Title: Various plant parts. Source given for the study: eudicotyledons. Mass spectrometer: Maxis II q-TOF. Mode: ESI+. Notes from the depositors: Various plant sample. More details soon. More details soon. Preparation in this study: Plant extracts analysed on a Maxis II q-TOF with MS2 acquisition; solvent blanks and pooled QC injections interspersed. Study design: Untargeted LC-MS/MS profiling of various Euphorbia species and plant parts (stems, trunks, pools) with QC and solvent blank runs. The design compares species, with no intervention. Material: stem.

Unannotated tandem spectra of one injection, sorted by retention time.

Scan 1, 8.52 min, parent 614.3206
abundant (> 40 %) | 281.1904 299.2005
less abundant (10–40 %) | 105.0338 253.1951 271.2051 282.1930 300.2038 355.2258
low abundance (≤ 10 %) | 161.1328 197.1322 211.1106 211.1471 225.1270 225.1634 239.1421 239.1780 254.1975 263.1777 313.2151 403.2255 415.2477

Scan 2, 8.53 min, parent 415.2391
abundant (> 40 %) | 281.1894 295.1717 299.2047 313.1790
less abundant (10–40 %) | 119.0893 155.0838 159.1161 199.1117 225.1274 239.1780 253.1932 271.2078 282.2009 283.1682 296.1643 353.2661 354.2635 355.2160 379.2243
low abundance (≤ 10 %) | 95.0856 147.0803 163.1126 171.1143 189.0927 190.0950 197.1388 211.1474 223.1110 239.1452 257.1076 267.1718 275.1685 285.2138 300.2115 314.1818 413.2409

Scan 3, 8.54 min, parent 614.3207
abundant (> 40 %) | 281.1902 299.2006
less abundant (10–40 %) | 105.0339 225.1268 253.1950 271.2053 282.1932 300.2034 355.2260
low abundance (≤ 10 %) | 161.1321 173.0954 187.1110 197.1319 211.1473 225.1629 239.1431 239.1781 254.1981 263.1783 403.2257 415.2476

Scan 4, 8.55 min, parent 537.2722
abundant (> 40 %) | 105.0344 281.1896 299.1978
less abundant (10–40 %) | 119.0852 157.1048 175.1492 225.1268 225.1700 239.1429 253.1937 282.1920 295.1675 300.2001 313.1763 327.2022 403.2251
low abundance (≤ 10 %) | 105.0628 107.0836 109.1081 133.1062 147.1114 161.1292 173.1293 183.1122 197.1305 215.1766 223.1531 243.1743 263.1789 271.2006 277.1617 300.2054 313.2286 314.1872 355.2288 401.2227

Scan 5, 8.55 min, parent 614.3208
abundant (> 40 %) | 281.1906 299.2006
less abundant (10–40 %) | 105.0340 253.1951 271.2054 282.1939 300.2038 355.2270
low abundance (≤ 10 %) | 161.1323 187.1115 197.1324 211.1477 225.1268 225.1635 239.1428 239.1784 254.1978 263.1785 313.2152 341.2108 403.2262 415.2478

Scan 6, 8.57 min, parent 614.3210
abundant (> 40 %) | 281.1903 299.2008
less abundant (10–40 %) | 105.0340 225.1272 253.1953 271.2051 282.1935 300.2037 355.2269
low abundance (≤ 10 %) | 161.1322 187.1121 197.1321 211.1480 225.1631 239.1419 239.1784 254.1989 263.1781 313.2162 403.2249 415.2467

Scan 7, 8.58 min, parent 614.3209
abundant (> 40 %) | 281.1904 299.2005
less abundant (10–40 %) | 105.0341 253.1949 271.2059 282.1935 300.2037 355.2266
low abundance (≤ 10 %) | 161.1327 197.1327 211.1482 225.1267 225.1638 239.1430 239.1786 254.1979 263.1781 403.2267 415.2485 537.2858

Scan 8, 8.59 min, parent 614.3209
abundant (> 40 %) | 281.1901 299.2005
less abundant (10–40 %) | 105.0338 253.1950 271.2050 282.1929 300.2031 355.2259
low abundance (≤ 10 %) | 161.1320 197.1322 211.1481 225.1276 225.1629 239.1427 239.1780 254.1978 263.1787 313.2159 341.2103 403.2273 415.2477 537.2853

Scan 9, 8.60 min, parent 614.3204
abundant (> 40 %) | 281.1899 299.1999
less abundant (10–40 %) | 105.0338 253.1946 271.2054 282.1932 300.2032 355.2255
low abundance (≤ 10 %) | 161.1328 197.1320 211.1468 225.1272 225.1636 239.1431 254.1967 263.1799 403.2262 415.2473

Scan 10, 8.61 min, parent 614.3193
abundant (> 40 %) | 281.1898 299.2001
less abundant (10–40 %) | 105.0337 253.1944 282.1927 300.2035 355.2253
low abundance (≤ 10 %) | 161.1329 211.1473 225.1264 225.1629 239.1437 239.1796 254.1971 271.2051 403.2259 415.2487

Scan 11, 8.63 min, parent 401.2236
abundant (> 40 %) | 295.1682 313.1792
less abundant (10–40 %) | 189.0886 277.1612 296.1714 314.1819 365.2102 383.2216 384.2233
low abundance (≤ 10 %) | 71.0505 157.0535 159.0762 161.0956 171.0780 187.1103 199.1096 211.1132 225.1299 253.1240 253.1592 267.1713 285.1835 366.2120

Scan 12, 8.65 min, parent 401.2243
abundant (> 40 %) | 295.1679 313.1780
less abundant (10–40 %) | 189.0907 267.1737 277.1581 296.1738 314.1832 365.2097 383.2187 384.2224
low abundance (≤ 10 %) | 135.0772 159.0751 161.0920 171.0787 187.1116 199.1095 211.1118 213.1139 225.1260 227.1425 271.1254 325.2380

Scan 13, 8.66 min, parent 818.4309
abundant (> 40 %) | 124.0379 279.1729 297.1828 501.3371 635.3931
less abundant (10–40 %) | 121.1020 131.0836 159.1176 187.1475 205.1574 223.1436 223.1646 251.1751 269.1898 280.1756 281.1865 293.1868 298.1863 299.1939 339.1898 353.2102 402.2036 413.2320 420.2185 483.3289 502.3336 519.3420 636.3962 695.4069 758.4208 759.4319
low abundance (≤ 10 %) | 125.0409 149.0954 267.1714 414.2333 473.3404

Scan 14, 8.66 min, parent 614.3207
abundant (> 40 %) | 281.1879 299.1993
less abundant (10–40 %) | 105.0331 225.1232 253.1957 282.1910 300.2016 355.2225
low abundance (≤ 10 %) | 88.0782 147.1152 159.1182 161.1294 173.0967 187.1096 225.1618 239.1418 239.1760 254.1978 263.1811 267.1717 271.2048 285.1809 335.1674 341.2118 356.2283 387.2525 403.2250 415.2475 423.2068 537.2869

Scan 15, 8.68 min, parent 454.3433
abundant (> 40 %) | 259.2397
less abundant (10–40 %) | 260.2434 437.3255
low abundance (≤ 10 %) | 133.0842 177.1623 239.1490 331.2627 438.3281

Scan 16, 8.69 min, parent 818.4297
abundant (> 40 %) | 124.0386 205.1578 279.1727 297.1839 501.3354 635.3911 758.4251
less abundant (10–40 %) | 121.1009 159.1137 187.1500 221.1507 223.1466 251.1756 267.1750 269.1891 280.1790 281.1848 298.1847 353.2060 402.2034 413.2295 420.2136 473.3409 483.3237 502.3367 519.3434 575.3760 624.3658 636.3942 637.3979 695.4149 696.4201 759.4205
low abundance (≤ 10 %) | 145.1000 474.3409 576.3708

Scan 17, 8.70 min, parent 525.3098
abundant (> 40 %) | 313.1781 525.3174
less abundant (10–40 %) | 107.0487 177.1247 225.1280 251.1434 267.1757 277.1555 295.1664 314.1832
low abundance (≤ 10 %) | 107.0852 147.0775 157.1007 159.0801 175.0715 183.1181 191.1054 193.0818 197.0931 197.1322 207.1159 209.0934 209.1308 223.1084 237.1203 239.0987 239.1455 253.1231 253.1505 268.1783 269.1903 283.1684 285.1818 296.1731 297.1824 331.1914

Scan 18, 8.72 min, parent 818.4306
abundant (> 40 %) | 124.0389 205.1575 279.1731 297.1828 501.3343 635.3922 758.4196
less abundant (10–40 %) | 121.1002 187.1457 223.1474 251.1771 267.1746 269.1898 280.1758 281.1879 298.1894 353.2061 402.2050 413.2296 420.2126 473.3389 483.3209 502.3356 519.3459 575.3693 624.3560 636.3937 695.4102 759.4225
low abundance (≤ 10 %) | 221.1510 261.1666 311.1992 637.3942 642.3715 696.4158 716.4149

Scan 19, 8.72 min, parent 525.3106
abundant (> 40 %) | 313.1777
less abundant (10–40 %) | 107.0489 177.1262 251.1409 267.1709 295.1677 314.1800
low abundance (≤ 10 %) | 107.0829 121.0660 159.0793 177.0895 193.0854 197.0930 207.1171 209.1304 225.1235 239.1369 249.1572 253.1170 254.1389 277.1534 285.1924 296.1668 331.1920

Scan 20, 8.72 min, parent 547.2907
abundant (> 40 %) | 353.1721 547.2988
less abundant (10–40 %) | 354.1722
low abundance (≤ 10 %) | 313.1732 335.1584

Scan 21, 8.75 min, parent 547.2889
abundant (> 40 %) | 353.1691
less abundant (10–40 %) | 335.1612 354.1747

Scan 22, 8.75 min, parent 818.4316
abundant (> 40 %) | 124.0392 205.1566 279.1732 297.1837 501.3336 635.3911 758.4277
less abundant (10–40 %) | 121.1008 159.1171 173.1312 187.1457 221.1532 223.1503 251.1767 267.1704 269.1890 280.1759 281.1896 298.1873 311.1982 353.2092 413.2304 420.2104 473.3422 483.3242 502.3362 519.3439 520.3514 575.3732 624.3677 636.3965 695.4058 759.4221
low abundance (≤ 10 %) | 133.0989 145.0993 371.2226

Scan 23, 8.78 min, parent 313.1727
abundant (> 40 %) | 267.1716 295.1696
less abundant (10–40 %) | 123.0423 123.0804 131.0851 135.0801 155.0845 159.0799 163.1102 169.0999 171.0799 171.1125 173.0916 175.0758 181.0975 183.1087 191.1016 193.1030 195.1153 197.1290 199.1154 207.1181 211.1112 213.1256 217.1210 223.1139 225.1289 227.1033 227.1427 239.1089 239.1806 249.1615 253.1198 253.1575 277.1563 285.1822

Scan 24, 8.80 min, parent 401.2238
abundant (> 40 %) | 295.1676 313.1778
less abundant (10–40 %) | 189.0912 296.1703 314.1820 365.2106 383.2173
low abundance (≤ 10 %) | 159.0796 161.0950 187.1086 199.1117 211.1106 213.1119 225.1264 227.1416 267.1709 277.1564

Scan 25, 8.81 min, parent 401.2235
abundant (> 40 %) | 295.1676 313.1786
less abundant (10–40 %) | 189.0905 267.1727 277.1569 296.1715 314.1824 365.2099 383.2188
low abundance (≤ 10 %) | 161.0953 199.1102 211.1087 225.1259 227.1405 285.1830

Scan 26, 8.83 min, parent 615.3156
abundant (> 40 %) | 335.1606 423.2146
less abundant (10–40 %) | 281.1887 313.1821 424.2111 547.3038
low abundance (≤ 10 %) | 88.0764 173.1334 175.1161 215.1023 295.1662 299.1992 314.1817 317.1459 336.1615 353.1699 355.2205 415.2482 548.2989

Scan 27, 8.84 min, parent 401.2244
abundant (> 40 %) | 295.1679 313.1780
less abundant (10–40 %) | 189.0894 211.1105 267.1717 277.1577 296.1713 314.1831 365.2073 383.2199
low abundance (≤ 10 %) | 159.0808 161.0954 173.0963 187.1118 199.1123 225.1256 227.1435 253.1199

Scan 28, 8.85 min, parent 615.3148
abundant (> 40 %) | 335.1606 423.2119
less abundant (10–40 %) | 281.1868 295.1711 317.1487 336.1628 424.2138 547.2973
low abundance (≤ 10 %) | 88.0769 175.1097 215.1019 299.1996 313.1844 353.1721 355.2249 423.2758 425.2192

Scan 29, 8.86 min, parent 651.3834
abundant (> 40 %) | 131.0489 281.1867 295.1677 299.1947 313.1789 577.3082 649.2729
less abundant (10–40 %) | 101.0907 102.0930 109.0988 133.0698 143.0822 161.0986 161.1260 187.1093 192.1129 197.1307 213.1299 215.1451 253.1441 271.2058 277.1588 282.1917 313.2133 314.1819 335.1615 369.2410 383.2446 399.2180 401.2175 405.2126 429.2611 489.2813 527.2495 577.3465 585.2521

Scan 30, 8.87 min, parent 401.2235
abundant (> 40 %) | 295.1679 313.1783
less abundant (10–40 %) | 189.0908 267.1723 277.1558 296.1723 314.1822 365.2090 383.2182
low abundance (≤ 10 %) | 139.0382 161.0953 187.1105 199.1104 211.1126 225.1275 227.1416 253.1201 271.1305 285.1812 384.2214

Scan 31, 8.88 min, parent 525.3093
abundant (> 40 %) | 295.1670 313.1776
less abundant (10–40 %) | 177.1263 267.1715 277.1575 314.1816
low abundance (≤ 10 %) | 107.0497 139.1110 159.0800 171.0796 175.0750 177.0896 193.0869 197.0942 199.1107 207.1155 211.1119 225.1244 239.1415 239.1782 249.1614 251.1428 253.1203 268.1764 285.1832 296.1700 331.1900

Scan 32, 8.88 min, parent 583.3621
abundant (> 40 %) | 295.1664 313.1783
less abundant (10–40 %) | 105.0333 159.0814 160.1312 171.0822 177.1247 203.1423 211.1083 225.1243 253.1127 267.1729 277.1511 297.1074 297.1759 320.1538 581.2299 581.3048 583.3616
low abundance (≤ 10 %) | 91.0574 97.0603 161.1063 161.1290 164.0060 166.0923 169.9446 173.1340 183.1089 187.1118 199.0743 221.1511 236.1337 251.1725 255.1484 280.2082 357.1882

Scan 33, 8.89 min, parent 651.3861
abundant (> 40 %) | 131.0488 277.1589 281.1867 295.1692 299.1987 313.1743
less abundant (10–40 %) | 71.0537 97.0633 102.0894 109.1055 126.0531 126.0669 130.1621 137.0992 149.0929 253.1921 271.2052 278.1600 313.2142 383.2152 401.2216 401.2493 429.2556 457.1414 577.3292 636.2094 649.2747
low abundance (≤ 10 %) | 81.0698 125.1068 183.1139 191.1854 213.1292 227.1421 237.1475 299.1566 458.2068

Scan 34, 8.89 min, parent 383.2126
abundant (> 40 %) | 295.1679 313.1807
less abundant (10–40 %) | 135.0802 151.1181 163.0725 173.0935 225.1243 267.1722 285.1846 314.1802
low abundance (≤ 10 %) | 107.0881 109.0677 137.0961 139.0383 145.1007 147.0818 164.0787 185.0978 187.1047 189.0886 194.1169 201.0894 212.1251 215.1013 239.1411 253.1162 253.1596 255.1355 268.1790 271.1304 277.1560 278.1707 296.1708 315.1909 365.2051 381.3235

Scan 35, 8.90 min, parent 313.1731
abundant (> 40 %) | 123.0798 225.1260 267.1726 295.1664
less abundant (10–40 %) | 107.0861 121.0652 123.0433 147.0801 157.0997 159.0797 161.0940 163.1116 171.0790 171.1164 173.0955 175.0748 181.1015 183.1149 191.1050 195.1158 197.1322 199.1104 207.1154 209.1325 211.1099 217.0826 217.1208 227.1410 235.1093 239.1765 249.1621 253.1202 268.1765 277.1562 285.1847 296.1698

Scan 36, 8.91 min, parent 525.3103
abundant (> 40 %) | 295.1676 313.1785
less abundant (10–40 %) | 177.1266 193.0856 225.1266 267.1726 277.1575 285.1832 296.1707 314.1811
low abundance (≤ 10 %) | 107.0496 139.1108 159.0800 171.0799 173.0957 175.0756 177.0888 183.1156 195.1155 197.0942 197.1313 207.1165 209.0955 211.1100 223.1096 237.1256 239.1061 239.1412 239.1778 249.1614 251.1418 253.1209 283.1650 331.1897

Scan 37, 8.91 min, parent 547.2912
abundant (> 40 %) | 353.1707
less abundant (10–40 %) | 335.1606 354.1735
low abundance (≤ 10 %) | 295.1668

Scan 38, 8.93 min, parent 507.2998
abundant (> 40 %) | 177.1264 295.1679 313.1779
less abundant (10–40 %) | 107.0488 253.1202 267.1729 277.1566 283.1691 285.1805 296.1696 314.1818 489.2970 507.3066
low abundance (≤ 10 %) | 123.0799 178.1286 211.1119 225.1272 227.1409 237.1255 239.1779 249.1621 253.1570 255.1354 268.1772 278.1630 471.2839

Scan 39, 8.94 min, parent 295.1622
abundant (> 40 %) | 277.1564
less abundant (10–40 %) | 225.1259 249.1643 262.1331 267.1712 278.1598
low abundance (≤ 10 %) | 171.1160 183.1186 193.0985 209.1343 211.1092 219.1163 234.1364 235.1086 235.1340 237.1281 239.1051 247.1098 250.1696 253.1179 254.1229

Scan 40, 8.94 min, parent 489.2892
abundant (> 40 %) | 177.1264
less abundant (10–40 %) | 107.0491 178.1300 295.1673
low abundance (≤ 10 %) | 471.2877
